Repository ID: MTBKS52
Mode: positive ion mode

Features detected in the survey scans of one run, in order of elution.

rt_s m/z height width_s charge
316 522.249 1.7e1 2 -
316 875.163 1.4e1 4 -
316 891.177 2.6e1 4 -
316 862.185 2.1e1 3 -
317 171.987 1.1e1 5 -
317 111.979 1.9e1 6 -
317 149.024 1.4e1 4 -
318 354.088 2.3e1 6 -
318 452.000 1.1e1 4 -
318 1038.642 8.1e0 4 -
318 592.041 6.2e1 6 -
318 112.015 1.9e1 5 -
318 115.961 1.4e1 6 -
319 829.170 6.6e1 7 -
319 1041.191 2.2e1 2 -
319 522.238 2.2e1 4 -
319 525.119 2.9e1 5 -
319 546.036 1.6e1 3 -
319 689.197 9.1e0 4 -
320 141.955 3.3e1 12 -
320 515.124 2.3e1 4 -
320 772.186 1.2e1 4 -
321 393.182 4.9e1 2 -
321 141.960 3.5e1 5 -
321 133.102 2.8e1 4 -
321 845.204 2.3e1 6 -
321 158.003 1.7e1 7 -
322 159.956 1.5e1 4 -
322 351.068 1.3e1 4 -
322 154.988 1.1e1 5 -
322 186.952 3.4e1 6 -
322 195.139 2.6e1 5 -
323 111.979 1.3e1 2 -
323 171.991 1.3e1 3 -
324 158.001 2.1e1 12 -
325 100.506 1.2e1 5 -
325 149.952 8.1e0 5 -
325 520.224 3.1e1 8 -
326 169.976 2.0e1 10 -
327 521.231 1.6e1 4 -
327 115.962 1.6e1 4 -
328 659.186 4.4e1 4 -
328 110.016 1.7e1 14 -
328 303.872 8.1e0 5 -
329 111.980 1.8e1 7 -
330 128.951 5.7e1 36 -
330 141.957 4.2e1 5 1
330 744.201 3.9e1 5 -
330 145.924 1.2e1 4 -
330 126.958 1.1e1 5 -
331 331.078 5.4e1 4 -
331 179.078 9.1e0 6 -
332 745.191 5.3e1 3 -
332 128.948 5.1e1 4 -
332 141.959 3.7e1 2 -
332 514.135 9.1e0 5 -
332 721.209 3.5e1 3 -
332 139.988 1.1e1 6 -
333 671.189 2.2e1 5 -
333 115.965 1.8e1 7 -
333 771.214 1.7e1 5 -
333 721.227 1.6e1 3 -
334 801.211 3.3e1 5 -
334 156.973 1.0e1 5 -
335 114.973 1.3e1 5 -
335 835.252 1.9e1 3 -
335 666.205 1.5e1 3 -
335 154.985 8.1e0 3 -
336 595.297 2.9e1 5 -
336 130.003 1.1e1 6 -
336 802.201 1.4e1 7 -
337 115.962 1.8e1 4 -
337 497.192 1.4e1 6 -
338 660.180 2.7e1 3 -
338 143.955 8.1e0 4 -
338 128.948 6.3e1 7 -
338 111.987 2.3e1 6 -
339 112.957 1.9e1 4 -
339 771.263 1.5e1 4 -
339 207.065 9.1e0 6 -
339 184.964 8.1e0 6 -
340 720.199 2.9e1 4 -
341 567.164 3.2e1 5 -
341 100.506 1.6e1 24 -
341 156.969 1.4e1 10 -
342 145.932 1.6e1 4 -
343 711.172 2.4e1 3 -
343 158.002 1.6e1 5 -
344 169.973 1.4e1 5 -
345 771.219 4.2e1 5 -
345 112.015 2.5e1 25 -
346 145.928 1.5e1 4 -
346 213.148 4.8e1 4 -
347 186.954 5.0e1 24 -
347 114.971 1.1e1 3 -
347 331.081 5.9e1 4 -
347 111.981 2.8e1 14 -
347 115.964 1.4e1 3 -
347 428.020 8.1e0 3 -
348 579.132 5.6e1 6 -
